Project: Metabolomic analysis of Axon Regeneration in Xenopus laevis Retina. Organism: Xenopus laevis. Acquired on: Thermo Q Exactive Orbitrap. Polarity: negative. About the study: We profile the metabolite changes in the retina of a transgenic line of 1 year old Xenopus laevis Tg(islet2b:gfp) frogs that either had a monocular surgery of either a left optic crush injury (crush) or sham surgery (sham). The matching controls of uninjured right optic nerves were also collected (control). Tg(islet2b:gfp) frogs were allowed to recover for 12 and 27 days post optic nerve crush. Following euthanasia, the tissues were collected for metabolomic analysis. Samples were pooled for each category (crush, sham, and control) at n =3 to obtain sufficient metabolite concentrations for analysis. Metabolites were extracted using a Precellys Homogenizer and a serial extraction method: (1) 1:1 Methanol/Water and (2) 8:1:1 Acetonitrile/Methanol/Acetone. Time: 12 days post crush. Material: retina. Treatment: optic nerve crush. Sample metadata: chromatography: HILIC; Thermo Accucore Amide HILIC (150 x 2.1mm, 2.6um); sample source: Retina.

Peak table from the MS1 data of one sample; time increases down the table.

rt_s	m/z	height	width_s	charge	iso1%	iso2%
123	231.8103	2.1e4	8	-	-	-
123	233.8082	2.0e4	8	-	-	-
123	179.9021	1.2e4	16	-	-	-
123	144.8927	1.1e4	30	-	-	-
123	126.8799	8.4e3	8	-	-	-
123	238.9316	7.8e3	8	-	-	-
123	332.9221	6.5e3	12	-	-	-
123	158.9778	5.0e3	12	-	-	-
123	145.9488	4.5e3	17	-	-	-
123	194.9238	4.3e3	10	-	-	-
123	181.8992	4.2e3	17	-	-	-
123	336.8592	4.2e3	14	-	-	-
123	118.9297	4.0e3	15	-	-	-
123	178.9036	3.7e3	15	-	-	-
123	265.8512	3.5e3	13	-	-	-
123	159.8444	3.5e3	17	-	-	-
123	276.7137	3.0e3	19	-	-	-
124	142.8957	3.8e4	7	-	-	-
124	196.8108	2.9e4	14	-	-	-
124	135.9700	2.4e4	7	-	-	-
124	173.0843	2.3e4	8	-	-	-
124	144.8939	2.0e4	30	-	-	-
124	224.8033	1.8e4	16	-	-	-
124	112.9826	1.6e4	12	-	-	-
124	237.7649	1.4e4	21	-	-	-
124	172.0832	1.3e4	18	-	-	-
124	112.9817	8.5e3	16	-	-	-
124	187.8937	7.7e3	27	-	-	-
124	100.9038	7.7e3	30	-	-	-
124	166.0037	6.4e3	10	-	-	-
124	288.0875	3.9e3	12	-	-	-
124	197.9225	2.9e3	43	-	-	-
124	141.8931	2.9e3	26	-	-	-
124	113.0015	2.8e3	13	-	-	-
124	295.9858	2.7e3	12	-	-	-
124	247.8095	2.7e3	13	-	-	-
125	104.9527	5.2e3	5	-	-	-
125	789.4060	2.5e3	15	-	-	-
126	220.7665	4.2e4	10	-	-	-
126	82.9528	3.5e4	7	-	-	-
126	124.9233	3.1e4	7	-	-	-
126	137.0082	2.6e4	3	-	-	-
126	78.9176	2.2e4	6	-	-	-
126	98.9056	1.2e4	38	-	-	-
126	118.0134	1.0e4	19	-	-	-
126	235.8054	6.5e3	8	-	-	-
126	146.8909	5.6e3	40	-	-	-
126	144.8533	4.0e3	23	-	-	-
127	189.8918	3.3e3	7	-	-	-
128	90.9938	4.8e3	10	-	-	-
128	142.8553	2.9e3	15	-	-	-
129	289.7029	1.2e4	16	-	-	-
129	270.7513	5.1e3	25	-	-	-
130	311.6977	2.7e4	15	-	-	-
130	290.7546	8.7e3	16	-	-	-
130	356.6809	7.9e3	16	-	-	-
130	358.6789	5.8e3	9	-	-	-
130	139.8960	5.7e3	48	-	-	-
130	212.8343	3.7e3	19	-	-	-
130	360.6768	3.5e3	20	-	-	-
132	68.9944	4.5e4	7	-	-	-
132	142.8957	3.6e4	9	-	-	-
132	287.7054	2.9e4	18	-	-	-
132	173.0842	2.0e4	5	-	-	-
132	315.6937	1.3e4	14	-	-	-
132	309.6997	1.0e4	15	-	-	-
132	188.8435	6.1e3	20	-	-	-
132	288.7565	4.3e3	21	-	-	-
133	285.7078	3.7e4	16	-	-	-
133	313.6958	2.7e4	14	-	-	-
133	203.8193	1.2e4	18	-	-	-
133	172.0832	1.0e4	9	-	-	-
133	167.8507	6.8e3	24	-	-	-
133	247.7495	6.6e3	19	-	-	-
133	273.7417	6.0e3	22	-	-	-
133	264.7645	5.0e3	18	-	-	-
133	292.7528	4.6e3	24	-	-	-
133	331.6553	3.1e3	14	-	-	-
134	186.1030	5.6e4	5	-	-	-
134	182.8099	5.1e4	12	-	-	-
134	201.8211	4.8e4	12	-	-	-
134	220.7665	4.7e4	6	-	-	-
134	206.7889	4.2e4	6	-	-	-
134	204.7911	3.8e4	5	-	-	-
134	164.0040	3.5e4	16	-	-	-
134	252.0142	3.1e4	18	1	16	-
134	271.7437	2.9e4	24	-	-	-
134	180.8990	2.8e4	4	-	-	-
134	170.8701	2.4e4	4	-	-	-
134	248.9606	2.4e4	4	-	-	-
134	208.7861	2.4e4	6	-	-	-
134	158.8459	2.2e4	4	-	-	-
134	226.7607	2.2e4	17	-	-	-
134	137.0082	2.1e4	4	-	-	-
134	129.9748	1.9e4	3	-	-	-
134	172.8671	1.7e4	4	-	-	-
134	146.9377	1.6e4	4	-	-	-
134	283.7098	1.5e4	17	-	-	-
134	185.8651	1.1e4	5	-	-	-
134	316.9481	1.1e4	5	-	-	-
134	287.0782	1.0e4	17	-	-	-
134	259.8164	9.5e3	16	-	-	-
134	182.8961	9.1e3	4	-	-	-
134	169.8487	8.9e3	25	-	-	-
134	179.9021	8.1e3	4	-	-	-
134	146.9650	7.3e3	6	-	-	-
134	156.0558	6.5e3	5	-	-	-
134	119.9459	5.8e3	4	-	-	-
134	250.7389	4.7e3	15	-	-	-
134	288.0879	4.5e3	8	-	-	-
134	251.7868	4.5e3	7	-	-	-
134	186.8455	4.4e3	17	-	-	-
134	262.7668	4.4e3	17	-	-	-
134	210.7832	3.8e3	19	-	-	-
134	154.9227	3.3e3	42	-	-	-
134	249.7892	3.1e3	22	-	-	-
134	87.7112	2.9e3	28	-	-	-
134	252.7366	2.8e3	15	-	-	-
135	123.9010	5.7e4	12	-	-	-
135	107.9927	4.9e4	7	-	-	-
135	180.9725	4.4e4	3	-	-	-
135	199.8231	3.8e4	18	-	-	-
135	254.0122	3.6e4	18	-	-	-
135	190.9999	3.2e4	26	-	-	-
135	124.9233	3.2e4	5	-	-	-
135	128.9586	3.0e4	4	-	-	-
135	84.9499	2.0e4	10	-	-	-
135	102.9557	2.0e4	3	-	-	-
135	138.0046	1.8e4	18	-	-	-
135	174.0939	1.4e4	9	-	-	-
135	118.0135	1.2e4	5	-	-	-
135	197.8130	1.1e4	7	-	-	-
135	325.1845	1.0e4	4	-	-	-
135	351.9108	8.0e3	15	-	-	-
135	286.0893	6.6e3	13	-	-	-
135	170.9435	5.8e3	6	-	-	-
135	197.8892	5.4e3	7	-	-	-
135	349.9129	4.8e3	9	-	-	-
135	835.5121	4.6e3	37	-	-	-
135	354.6829	3.4e3	16	-	-	-
135	266.7617	3.0e3	9	-	-	-
135	181.8993	3.0e3	6	-	-	-
135	110.9746	2.8e3	7	-	-	-
135	174.8642	2.7e3	13	-	-	-
135	202.7957	2.7e3	15	-	-	-
136	233.8272	5.6e3	29	-	-	-
137	195.8054	6.2e3	13	-	-	-
138	200.1188	5.4e4	15	-	-	-
138	68.9944	4.8e4	5	-	-	-
138	201.8211	2.9e4	12	-	-	-
138	196.8108	2.9e4	7	-	-	-
138	172.0839	2.0e4	7	-	-	-
138	80.9155	1.1e4	9	-	-	-
138	172.0821	8.6e3	13	-	-	-
138	197.8025	7.4e3	9	-	-	-
138	329.1314	5.4e3	38	-	-	-
138	112.9885	4.4e3	10	-	-	-
138	148.9055	2.8e3	8	-	-	-
138	171.8469	2.5e3	22	-	-	-
141	194.9880	2.3e4	9	-	-	-
141	224.8032	1.4e4	7	-	-	-
141	105.9592	1.2e4	4	-	-	-
141	156.0558	1.1e4	6	-	-	-
141	231.8291	5.8e3	46	-	-	-
141	160.8670	4.0e3	17	-	-	-
141	181.8600	2.9e3	30	-	-	-
142	172.0832	1.9e4	7	-	-	-
142	137.0081	1.7e4	4	-	-	-
142	288.0881	4.8e3	7	-	-	-
142	172.0934	4.5e3	5	-	-	-
142	172.1098	3.1e3	20	-	-	-
142	172.0639	2.7e3	21	-	-	-
144	159.8682	3.4e4	5	-	-	-
144	191.8546	1.4e4	6	-	-	-
144	179.9021	9.1e3	6	-	-	-
144	136.9088	6.5e3	5	-	-	-
144	452.9234	3.8e3	7	-	-	-
144	163.8462	3.6e3	7	-	-	-
144	837.5272	2.9e3	19	-	-	-
145	107.9927	5.8e4	4	-	-	-
145	137.0082	5.2e4	3	-	-	-
145	138.8591	4.9e4	8	-	-	-
145	180.9724	4.5e4	4	-	-	-
145	144.9908	3.7e4	20	-	-	-
145	148.0065	3.5e4	17	-	-	-
145	182.8099	3.5e4	5	-	-	-
145	180.8990	3.2e4	5	-	-	-
145	128.9586	3.1e4	4	-	-	-
145	255.8221	3.0e4	7	-	-	-
145	248.9606	2.7e4	4	-	-	-
145	257.8193	2.7e4	7	-	-	-
145	173.0843	2.7e4	5	-	-	-
145	170.8701	2.6e4	4	-	-	-
145	189.9310	2.3e4	4	-	-	-
145	146.9377	2.0e4	5	-	-	-
145	129.9748	2.0e4	4	-	-	-
145	209.8334	1.8e4	5	-	-	-
145	172.8672	1.7e4	5	-	-	-
145	118.0135	1.5e4	5	-	-	-
145	102.9556	1.4e4	3	-	-	-
145	231.9315	1.2e4	7	-	-	-
145	316.9481	1.2e4	5	-	-	-
145	214.8796	1.1e4	7	-	-	-
145	166.8324	1.1e4	5	-	-	-
145	275.8242	1.1e4	6	-	-	-
145	208.9874	1.0e4	70	-	-	-
145	192.9284	9.1e3	6	-	-	-
145	834.5091	8.7e3	17	-	-	-
145	182.8961	8.7e3	6	-	-	-
145	146.9650	8.7e3	5	-	-	-
145	105.0181	8.4e3	5	-	-	-
145	264.9347	7.9e3	4	-	-	-
145	201.1222	7.8e3	15	-	-	-
145	384.9358	7.0e3	6	-	-	-
145	392.1925	6.8e3	4	-	-	-
145	219.0904	6.6e3	4	-	-	-
145	258.9160	6.4e3	5	-	-	-
145	108.9345	6.2e3	5	-	-	-
145	126.8800	6.0e3	5	-	-	-
145	104.9527	5.7e3	7	-	-	-
145	119.9459	5.4e3	5	-	-	-
145	332.9223	4.8e3	4	-	-	-
145	212.8814	4.7e3	5	-	-	-
145	188.9326	4.7e3	5	-	-	-
145	88.0027	4.4e3	3	-	-	-
145	100.9026	4.2e3	40	-	-	-
145	238.9317	3.8e3	5	-	-	-
145	190.9966	3.6e3	7	-	-	-
145	277.8214	3.3e3	15	-	-	-
145	267.9531	3.2e3	15	-	-	-
145	297.1531	2.8e3	7	-	-	-
145	228.7985	2.7e3	6	-	-	-
145	280.9831	2.6e3	6	-	-	-
146	224.9825	4.7e3	6	-	-	-
147	323.0136	3.3e3	21	-	-	-
147	789.4246	3.1e3	12	-	-	-
150	123.9102	4.1e3	36	-	-	-
151	135.9699	2.4e4	4	-	-	-
151	107.9926	2.4e4	4	-	-	-
151	137.0080	2.0e4	4	-	-	-
151	248.9603	1.9e4	3	-	-	-
151	197.8023	1.3e4	4	-	-	-
151	310.7334	7.5e3	7	-	-	-
151	121.9120	6.0e3	6	-	-	-
151	165.9022	5.6e3	6	-	-	-
151	438.2434	3.9e3	10	-	-	-
151	316.7266	3.7e3	15	-	-	-
152	180.8128	5.7e4	6	-	-	-
152	180.8117	5.6e4	6	-	-	-
152	180.9724	4.7e4	5	-	-	-
152	178.8797	3.9e4	7	-	-	-
152	128.9585	3.1e4	4	-	-	-
152	182.8099	2.8e4	6	-	-	-
152	146.9377	2.0e4	4	-	-	-
152	129.9748	1.9e4	5	-	-	-
152	180.8779	1.9e4	6	-	-	-
152	199.8230	1.8e4	6	-	-	-
152	254.0122	1.8e4	7	-	-	-
152	316.9480	1.5e4	5	-	-	-
152	312.9730	1.2e4	114	-	-	-
152	126.9213	1.2e4	6	-	-	-
152	226.8014	1.1e4	6	-	-	-
152	102.9556	1.0e4	6	-	-	-
152	384.9356	9.3e3	5	-	-	-
152	208.7861	8.9e3	7	-	-	-
152	146.9650	8.9e3	4	-	-	-
152	196.9465	7.4e3	3	-	-	-
152	264.9345	6.4e3	4	-	-	-
152	199.8093	5.4e3	8	-	-	-
152	332.9222	5.2e3	4	-	-	-
152	171.8703	4.7e3	6	-	-	-
152	170.9434	4.6e3	9	-	-	-
152	115.0025	4.5e3	10	-	-	-
152	238.9315	4.3e3	6	-	-	-
152	789.4548	3.9e3	17	-	-	-
152	267.9531	3.3e3	14	-	-	-
152	145.0497	3.3e3	16	-	-	-
152	253.8268	3.1e3	5	-	-	-
152	117.0195	3.0e3	14	-	-	-
152	148.9056	2.9e3	14	-	-	-
152	228.7985	2.9e3	5	-	-	-
153	196.8108	5.2e4	10	-	-	-
153	159.8686	4.9e4	5	-	-	-
153	328.1281	4.6e4	10	1	23	-
153	391.1892	4.6e4	7	1	18	-
153	125.8992	4.5e4	7	1	12	27
153	218.8168	4.4e4	8	-	-	-
153	220.8139	4.0e4	9	-	-	-
153	164.0040	4.0e4	6	-	-	-
153	180.8990	3.9e4	5	-	-	-
153	142.8957	3.9e4	19	-	-	-
153	300.0968	3.7e4	8	-	-	-
153	336.0780	3.7e4	9	1	14	-
153	168.9886	3.6e4	54	-	-	-
153	158.8458	3.4e4	6	-	-	-
153	189.9310	3.3e4	5	-	-	-
153	194.9880	3.1e4	17	1	7	-
153	125.8980	3.0e4	7	-	-	-
153	314.1125	2.9e4	7	-	-	-
153	170.8701	2.9e4	5	-	-	-
153	252.0142	2.8e4	5	-	-	-
153	209.8333	2.4e4	6	-	-	-
153	224.8033	2.4e4	4	-	-	-
153	224.8266	2.2e4	6	-	-	-
153	418.0810	2.1e4	18	-	-	-
153	222.8295	2.1e4	8	-	-	-
153	206.7889	2.1e4	6	-	-	-
153	275.8242	2.0e4	6	-	-	-
153	204.7910	1.9e4	6	-	-	-
153	197.8028	1.9e4	6	-	-	-
153	214.8796	1.8e4	5	-	-	-
153	138.0046	1.8e4	6	-	-	-
153	231.9315	1.8e4	6	-	-	-
153	307.9608	1.7e4	7	-	-	-
153	166.8324	1.7e4	6	-	-	-
153	172.8671	1.6e4	6	-	-	-
153	352.0729	1.5e4	10	-	-	-
153	273.8273	1.5e4	8	-	-	-
153	259.8164	1.5e4	8	-	-	-
153	105.9592	1.5e4	20	-	-	-
153	114.0163	1.4e4	8	-	-	-
153	222.8111	1.4e4	7	-	-	-
153	191.8545	1.3e4	5	-	-	-
153	118.0135	1.3e4	7	-	-	-
153	146.9074	1.2e4	7	-	-	-
153	182.8960	1.2e4	5	-	-	-
153	287.0780	1.1e4	17	1	17	-
153	179.9021	1.1e4	6	-	-	-
153	210.8836	9.9e3	7	-	-	-
153	368.0841	9.6e3	9	-	-	-
153	229.7907	8.8e3	6	-	-	-
153	321.1029	8.4e3	8	-	-	-
153	190.0035	8.3e3	8	-	-	-
153	309.9585	7.9e3	8	-	-	-
153	225.8971	7.9e3	6	-	-	-
153	258.9160	7.5e3	7	-	-	-
153	156.9957	7.0e3	5	-	-	-
153	141.8670	7.0e3	6	-	-	-
153	318.0872	6.9e3	10	-	-	-
153	119.9459	6.9e3	5	-	-	-
153	231.8103	6.8e3	5	-	-	-
153	126.8800	6.7e3	13	-	-	-
153	265.8510	6.7e3	6	-	-	-
153	226.8236	6.6e3	8	-	-	-
153	277.8213	6.5e3	5	-	-	-
153	145.9408	6.1e3	5	-	-	-
153	188.9326	6.0e3	5	-	-	-
153	236.0805	5.8e3	9	-	-	-
153	486.0684	5.7e3	7	-	-	-
153	216.8767	5.7e3	7	-	-	-
153	238.8581	5.7e3	5	-	-	-
153	215.8681	5.4e3	5	-	-	-
153	836.5240	5.3e3	16	-	-	-
153	197.9627	5.0e3	5	-	-	-
153	248.8870	5.0e3	5	-	-	-
153	219.8551	4.9e3	9	-	-	-
153	459.1764	4.8e3	5	-	-	-
153	197.8892	4.8e3	7	-	-	-
153	87.7196	4.7e3	7	-	-	-
153	217.8652	4.7e3	7	-	-	-
153	143.8642	4.6e3	6	-	-	-
153	179.8396	4.5e3	8	-	-	-
153	181.8991	4.4e3	5	-	-	-
153	128.8770	4.3e3	7	-	-	-
153	220.0999	4.3e3	8	-	-	-
153	214.8325	4.2e3	6	-	-	-
153	293.1769	3.9e3	8	-	-	-
153	131.9892	3.6e3	18	-	-	-
153	240.8553	3.4e3	7	-	-	-
153	428.1214	3.4e3	7	-	-	-
153	423.2072	3.3e3	6	-	-	-
153	71.5203	3.3e3	13	-	-	-
153	220.0983	3.2e3	21	-	-	-
153	270.7512	3.2e3	6	-	-	-
153	118.9297	2.9e3	6	-	-	-
153	326.1879	2.5e3	17	-	-	-
153	183.8476	2.5e3	8	-	-	-
155	259.0011	1.7e4	52	-	-	-
155	432.0967	7.7e3	7	-	-	-
155	87.7153	3.7e3	7	-	-	-
155	87.7176	2.7e3	15	-	-	-
155	345.9825	2.5e3	38	-	-	-
155	90.9792	2.5e3	7	-	-	-
157	144.9908	4.0e4	14	-	-	-
159	344.9791	2.8e4	111	-	-	-
159	195.8038	4.3e3	12	-	-	-
159	199.7989	3.1e3	6	-	-	-
160	157.8714	2.6e4	5	-	-	-
160	247.1281	2.8e3	7	-	-	-
162	137.0080	1.2e4	4	-	-	-
162	157.9667	4.0e3	13	-	-	-
164	139.0009	5.6e4	5	-	-	-
164	180.9724	4.1e4	4	-	-	-
164	248.9605	2.8e4	4	-	-	-
164	189.9310	2.4e4	4	-	-	-
164	156.0558	1.9e4	6	-	-	-
164	129.9747	1.7e4	4	-	-	-
164	316.9481	1.4e4	4	-	-	-
164	138.0046	1.1e4	7	-	-	-
164	288.0878	9.4e3	4	-	-	-
